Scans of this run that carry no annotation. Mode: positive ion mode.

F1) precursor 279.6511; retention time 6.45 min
<mz>81.0756 86.1017 95.0896 104.1118 107.0908 112.9951 118.9268 125.0042 131.0064 136.9348 139.0370 149.0171 154.9464 162.9514 163.0218 167.0293 172.9565 180.9611 181.0314 184.0772 190.9669 192.9614 198.9724 210.9716 216.9822 217.9919 228.9827 240.1033 258.0446</mz>
<abundance>7 18 7 49 4 26 5 22 21 17 9 18 24 12 4 5 15 20 5 100 14 5 25 10 26 5 18 6 5</abundance>

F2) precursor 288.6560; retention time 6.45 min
<mz>86.1026 104.1105 135.1204 149.0149 161.1379 184.0768 224.0026 233.0848 234.0844 256.0046</mz>
<abundance>9 6 6 6 5 20 5 100 11 6</abundance>

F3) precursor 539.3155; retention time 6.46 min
<mz>86.1024 104.1121 146.9868 184.0787 337.2768 483.2506 484.2529</mz>
<abundance>6 34 20 8 15 100 16</abundance>

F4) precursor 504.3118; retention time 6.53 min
<mz>131.0739 133.1043 135.1197 149.0995 159.1229 161.1395 176.1573 184.0781 185.1382 194.1145 195.0046 201.1017 204.1387 230.1214 259.1381 351.1824 355.2648 369.1937 397.2644 431.2482 433.2788 447.2487 449.2578 450.2625 467.2610 468.3025 468.8054 469.3038 469.8004 501.3612 502.2940 502.3622 504.3129</mz>
<abundance>11 4 4 4 3 4 2 2 2 2 4 7 2 3 3 2 2 2 2 4 3 2 7 2 3 39 18 9 2 21 3 16 100</abundance>

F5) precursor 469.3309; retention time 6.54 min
<mz>85.0357 95.0923 104.1115 107.0886 121.1072 123.1229 125.0057 125.1014 131.0752 133.1067 135.0859 149.1009 149.1357 150.1067 165.0940 175.1517 184.0767 189.1327 357.2823 413.2368 426.1977 431.2591 431.7661 432.2564 449.2601 450.2654 466.3047 467.2767 467.3114 469.3301</mz>
<abundance>2 2 4 3 3 2 3 3 7 2 3 7 2 2 3 2 5 4 2 2 2 3 2 3 2 2 3 12 12 100</abundance>

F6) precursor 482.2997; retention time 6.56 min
<mz>104.1129 126.0283 131.0728 133.1054 149.1009 159.1220 165.0935 173.1355 174.0982 181.0840 184.0777 189.1319 193.1247 201.0971 201.1673 203.1480 230.1229 259.1401 308.2970 309.2990 315.2390 327.1725 397.2792 437.2690 446.2856 446.7907 447.2934 461.2691 463.2789 463.3242 464.2834 479.2823 479.3109 480.2715 480.3432 482.3017</mz>
<abundance>3 4 11 5 13 5 3 4 3 3 8 7 3 5 3 3 3 3 45 8 3 3 11 10 27 21 3 4 4 4 3 5 7 3 4 100</abundance>

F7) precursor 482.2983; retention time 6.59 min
<mz>106.0702 131.0743 149.0995 160.0631 161.1378 165.0940 184.0735 187.1536 189.1316 191.1096 195.1069 203.1471 215.1850 230.1193 259.1323 293.1339 308.2994 309.3021 315.2311 333.2396 397.2756 437.2769 446.2852 446.7906 447.2895 463.2838 464.2896 465.2948 479.2710 479.3193 480.2803 480.3179 482.2982</mz>
<abundance>4 4 7 3 3 4 3 4 4 3 2 2 2 4 3 2 38 8 3 4 9 2 18 12 4 3 3 3 4 4 5 4 100</abundance>

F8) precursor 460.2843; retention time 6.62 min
<mz>86.1000 95.0899 105.0772 107.0892 109.1055 121.1068 123.0835 123.1244 133.0654 133.1069 135.1205 137.1017 145.1047 147.1210 149.1002 149.1393 151.0798 151.1185 159.1204 161.1356 165.0956 175.1154 189.1306 189.1667 191.1102 192.1145 203.1461 203.1808 205.1254 215.1819 353.1978 423.3326 424.2748 424.7793 425.3463 460.2848</mz>
<abundance>5 7 7 6 10 5 5 5 5 8 11 7 6 8 63 7 64 5 16 10 14 15 27 8 21 7 5 6 10 6 5 5 8 5 8 100</abundance>

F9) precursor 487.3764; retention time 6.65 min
<mz>107.0915 149.1012 173.1369 175.1514 185.1355 189.1685 199.1542 332.2181 423.3331 441.3412 468.2862 484.3503 485.3519 487.3773</mz>
<abundance>2 3 3 2 2 2 2 2 3 4 3 52 20 100</abundance>

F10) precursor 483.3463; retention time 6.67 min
<mz>149.1015 184.0806 308.2993 481.3303 483.3469</mz>
<abundance>1 1 1 26 100</abundance>

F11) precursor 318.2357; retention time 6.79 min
<mz>91.0607 95.0897 105.0760 107.0886 133.1090 137.0988 145.1042 147.1241</mz>
<abundance>63 100 64 95 73 68 66 82</abundance>

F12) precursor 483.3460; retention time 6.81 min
<mz>81.0751 86.1013 104.1118 125.0054 149.1020 149.1378 165.0972 181.0323 181.0844 184.0773 189.1314 201.1026 230.1216 240.1065 308.2966 313.2801 333.2432 334.2504 337.2083 353.2060 355.2161 356.1488 480.2699 480.3437 481.2459 481.2971 481.3325 483.3457</mz>
<abundance>1 2 14 8 7 2 2 3 2 14 2 2 2 3 2 3 5 2 3 2 3 2 2 8 2 36 33 100</abundance>

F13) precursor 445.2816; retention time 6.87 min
<mz>95.0920 105.0722 109.1053 120.0844 121.1047 123.1193 135.0870 145.0723 145.1048 147.1215 149.1020 150.1007 151.0795 154.0788 159.1233 161.1383 163.1512 165.0936 174.0958 175.1183 181.0848 189.1312 191.1133 194.1079 201.1008 223.1337 230.1235 231.1297 259.1411 331.2675 371.2406 409.2684 409.7740 425.3444 426.3427 445.2794</mz>
<abundance>7 6 10 10 11 5 7 6 6 12 74 6 6 6 8 8 7 19 10 6 6 37 7 12 11 9 10 6 10 5 6 23 16 16 6 100</abundance>

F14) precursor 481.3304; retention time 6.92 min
<mz>86.1014 104.1116 105.1153 125.0050 149.0996 161.1340 163.1549 165.0977 181.0304 184.0774 187.0402 201.1630 205.1270 240.1002 308.3023 315.2360 317.2480 318.2529 337.2061 343.2304 355.2178 375.2055 421.2426 463.3255 479.3135 481.3310</mz>
<abundance>2 6 1 3 1 1 1 3 2 7 6 1 1 1 1 1 15 4 1 1 1 1 1 1 2 100</abundance>

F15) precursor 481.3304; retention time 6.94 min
<mz>86.0997 104.1100 125.0037 149.0990 165.0955 181.0313 184.0776 185.0802 187.0396 188.0448 240.1039 317.2474 318.2491 337.2037 355.2198 463.3153 464.3258 479.3036 481.3304</mz>
<abundance>1 3 1 1 2 1 3 1 3 1 1 7 1 1 1 1 1 1 100</abundance>

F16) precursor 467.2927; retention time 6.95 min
<mz>81.0765 109.1071 123.0502 145.1058 147.1213 149.1001 155.0156 159.1224 175.1125 175.1516 187.1494 189.1330 239.1798 292.3016 293.3081 315.2310 337.2090 411.3712 438.2900 464.3018 465.3029 467.2958</mz>
<abundance>3 3 3 5 4 24 3 4 5 3 5 20 3 6 3 4 3 4 4 3 21 100</abundance>

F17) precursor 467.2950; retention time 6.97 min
<mz>109.1043 133.1048 149.0994 175.1173 189.1310 203.1127 203.1440 255.2159 292.3006 293.3072 411.3604 465.2999 467.2937</mz>
<abundance>4 6 32 6 17 4 9 4 6 7 4 29 100</abundance>

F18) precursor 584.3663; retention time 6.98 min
<mz>103.0795 117.0947 131.0743 132.0798 141.0232 189.1155 201.1011 230.1244 259.1399 327.1828 499.3051 519.3385 548.3566 548.8580 549.3594 581.3787 584.3658</mz>
<abundance>2 1 11 1 2 2 1 1 2 1 1 2 27 20 8 1 100</abundance>

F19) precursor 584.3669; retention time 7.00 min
<mz>103.0791 117.0962 131.0742 201.1009 230.1226 259.1410 519.3404 537.3482 548.3546 548.8574 549.3588 581.4361 584.3673</mz>
<abundance>3 2 12 2 2 2 2 2 31 18 9 2 100</abundance>

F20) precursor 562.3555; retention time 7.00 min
<mz>103.0782 117.0956 131.0741 132.0792 133.0902 149.1360 201.0981 230.1213 259.1372 327.1765 367.3362 385.3560 391.2281 526.3450 526.8432 527.3463 527.8458 559.3276 559.3811 562.3531</mz>
<abundance>3 2 14 2 1 2 1 3 2 2 2 2 1 30 21 8 3 2 1 100</abundance>

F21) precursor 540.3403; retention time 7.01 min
<mz>103.0797 131.0742 181.0856 201.0984 230.1239 259.1433 504.3298 504.8296 505.3328 537.3427 540.3412</mz>
<abundance>4 11 2 2 2 2 38 18 9 2 100</abundance>

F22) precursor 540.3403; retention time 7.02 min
<mz>103.0806 121.1048 131.0751 175.1355 189.1209 201.0991 230.1224 242.2859 259.1416 475.8094 501.3116 504.3304 504.8310 505.3351 505.8400 540.3414</mz>
<abundance>2 2 7 1 1 2 5 2 2 2 1 28 17 8 2 100</abundance>

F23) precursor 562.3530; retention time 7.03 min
<mz>103.0798 109.1067 117.0957 121.1074 131.0741 135.1214 146.0632 147.1223 175.1371 181.0840 189.1705 194.1095 201.1002 230.1203 259.1443 288.1608 305.1959 327.1811 367.3367 385.2203 389.2602 443.2612 526.3420 526.7535 526.8441 527.3494 527.8426 559.3599 560.3481 562.3531</mz>
<abundance>1 1 3 1 7 1 1 2 1 2 1 1 2 2 1 1 1 2 1 1 1 1 21 1 17 6 2 2 1 100</abundance>

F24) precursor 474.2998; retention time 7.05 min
<mz>93.0754 107.0892 109.1056 131.0746 135.1211 139.0289 149.0989 149.1366 152.0358 165.0922 174.0964 177.0941 181.0837 189.1298 191.1124 194.1126 201.1027 203.1125 230.1207 246.0374 259.1431 438.2390 438.2922 438.7918 439.2917 474.3024</mz>
<abundance>2 5 4 5 4 4 4 4 3 8 3 2 5 3 3 4 5 2 4 2 3 2 44 20 9 100</abundance>

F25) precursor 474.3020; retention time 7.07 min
<mz>81.0753 95.0913 109.1054 119.0884 123.1223 131.0770 135.1222 139.0253 147.1233 149.0985 151.0836 152.0363 159.1244 165.0962 181.0858 191.1123 194.1139 201.0141 201.1001 202.1086 203.1066 205.1312 223.1331 230.1213 331.2139 389.2464 438.2905 438.7907 439.2948 439.7968 451.2734 471.3095 474.3017</mz>
<abundance>2 2 2 1 1 3 1 2 3 3 2 2 2 4 2 1 2 2 6 2 2 2 2 5 1 2 34 19 10 2 2 2 100</abundance>

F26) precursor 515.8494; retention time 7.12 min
<mz>87.0487 97.1057 103.0412 117.0957 131.0723 216.1075 259.1171 375.2038 433.2419 482.3165 482.8201 489.3248 489.8299 491.2889 513.3503 514.2652</mz>
<abundance>25 24 27 39 40 28 25 34 23 100 81 75 24 47 71 64</abundance>

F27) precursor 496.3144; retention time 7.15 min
<mz>99.0858 117.0964 147.1195 155.0143 165.0965 173.1399 174.0792 184.0774 331.1608 389.2121 460.3062 460.8056 467.3110 467.8105 493.2991 494.3266 494.3534 496.3138</mz>
<abundance>2 3 1 2 1 1 1 3 2 2 6 2 4 2 4 2 2 100</abundance>

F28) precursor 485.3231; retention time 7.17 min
<mz>83.0906 104.1128 117.0576 149.0982 151.0784 175.1377 307.1605 331.1731 389.2169 439.2212 440.2090 443.3549 447.2594 482.3321 483.3430</mz>
<abundance>11 10 10 14 17 12 23 19 18 12 11 20 14 100 65</abundance>

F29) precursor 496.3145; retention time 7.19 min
<mz>104.1135 109.1057 184.0796 313.2026 331.1713 331.2122 389.2204 447.2577 460.3020 460.8065 467.3107 467.8126 494.2886 496.3152</mz>
<abundance>1 2 1 1 1 1 2 3 2 1 4 3 1 100</abundance>

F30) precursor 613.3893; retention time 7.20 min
<mz>103.0798 117.0952 131.0745 132.0786 133.0898 133.1074 175.1401 230.1204 259.1424 288.1632 327.1786 385.2233 548.3615 577.3763 577.8787 578.3781 609.3889 610.3757 611.3657 613.3860</mz>
<abundance>3 2 15 2 2 2 1 1 3 1 1 2 2 25 19 9 1 1 1 100</abundance>

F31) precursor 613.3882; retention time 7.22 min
<mz>103.0799 117.0942 131.0753 132.0782 133.0865 142.9419 175.1373 189.1209 230.1248 259.1382 279.2379 288.1622 441.3387 577.3791 577.8784 578.3782 578.8813 610.3721 611.4307 613.3876</mz>
<abundance>1 2 10 2 1 1 1 2 1 2 1 1 1 23 14 8 3 1 1 100</abundance>

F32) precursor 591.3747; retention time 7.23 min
<mz>103.0801 109.1053 121.1046 131.0742 132.0787 201.1001 230.1193 259.1386 277.2199 291.2332 301.1599 327.1764 339.2237 555.3651 555.8657 556.3705 556.8812 588.3593 589.3801 591.3744</mz>
<abundance>3 1 1 12 1 1 2 1 2 1 1 1 1 22 14 5 1 1 2 100</abundance>

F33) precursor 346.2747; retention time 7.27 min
<mz>107.0904 346.2769</mz>
<abundance>5 100</abundance>

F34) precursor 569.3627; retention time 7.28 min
<mz>99.0849 103.0430 103.0811 117.0956 131.0747 132.0760 142.9431 165.0917 175.1361 189.1136 209.0996 242.2910 255.1606 303.1436 327.1820 361.1886 371.2451 389.2510 419.2246 533.3511 533.8527 534.3583 535.3127 540.3561 540.8572 567.3716 569.3613</mz>
<abundance>1 1 1 3 3 1 1 1 1 1 1 1 1 1 1 1 1 1 1 9 6 1 1 2 1 1 100</abundance>

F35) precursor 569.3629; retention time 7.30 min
<mz>81.0359 103.0443 103.0803 117.0947 131.0739 142.9441 157.1080 165.0962 175.1371 201.0982 230.1226 233.1769 242.2884 303.1460 361.1841 389.2591 419.2325 477.2689 533.3516 533.8486 534.3535 535.3006 540.3646 540.8604 541.3619 569.3613</mz>
<abundance>1 1 1 2 2 1 1 1 1 1 1 1 1 1 1 1 1 2 6 3 1 1 3 1 1 100</abundance>

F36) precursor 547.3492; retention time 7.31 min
<mz>87.0495 99.0853 103.0440 117.0968 131.0736 175.1361 184.0766 201.0995 233.1789 236.0768 255.1581 313.2012 317.1569 371.2482 375.1981 389.2581 429.2832 433.2495 487.2820 505.3198 511.3362 511.8380 512.3417 518.3456 518.8452 523.3333 545.3449 547.3484</mz>
<abundance>1 1 1 3 2 1 1 1 1 1 1 1 1 1 1 1 1 1 2 1 5 3 2 2 2 1 1 100</abundance>

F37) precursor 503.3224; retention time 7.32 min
<mz>131.0744 259.1422 451.2760 467.3133 467.8137 468.3158 500.3872 501.3448 503.3220</mz>
<abundance>8 2 3 42 23 7 2 5 100</abundance>

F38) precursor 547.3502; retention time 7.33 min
<mz>87.0500 103.0429 104.1116 117.0957 131.0750 157.1286 161.0854 175.1360 184.0747 236.0809 294.1164 317.1549 341.3083 371.2382 375.2115 433.2428 461.2791 487.2790 488.2816 491.2816 505.3220 509.3411 511.3388 511.8393 512.3407 518.3473 518.8462 519.8430 523.3268 545.3609 547.3491</mz>
<abundance>1 1 1 1 1 1 1 2 1 1 1 1 1 1 1 1 1 1 1 1 2 1 4 2 1 2 1 1 1 2 100</abundance>

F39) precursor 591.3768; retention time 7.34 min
<mz>87.0486 89.0649 103.0436 117.0935 131.0759 133.1051 137.1397 148.0076 149.1000 151.0797 152.0825 163.1051 175.1386 181.1256 231.1095 255.1625 277.2203 289.1313 313.2006 331.2126 343.1675 347.1747 389.2558 405.2126 463.2540 555.3661 555.4479 555.8588 556.3655 562.3734 562.8814 589.4106 591.3746</mz>
<abundance>1 1 1 2 1 1 1 1 1 1 1 1 1 1 1 2 1 1 1 1 1 1 1 1 1 5 1 3 2 3 1 1 100</abundance>

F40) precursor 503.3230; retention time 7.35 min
<mz>103.0796 122.0286 131.0750 201.1028 447.2927 467.3105 467.8142 468.3146 500.3794 501.3535 503.3211</mz>
<abundance>2 3 7 2 2 56 29 8 4 8 100</abundance>

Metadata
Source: Mus musculus
MS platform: impact
Study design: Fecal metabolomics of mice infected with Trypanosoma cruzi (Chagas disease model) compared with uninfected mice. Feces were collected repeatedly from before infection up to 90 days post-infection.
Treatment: uninfected control
Time: day 21 post-infection
Health: healthy
Material: feces
Latitude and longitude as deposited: 32.84 N, 117.26 W
Infection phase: post
Extract: 50% methanol
Method: LC-MS C18 positive ESI, maXis Impact
Tags: Chagas, fecal, Trypanosoma cruzi
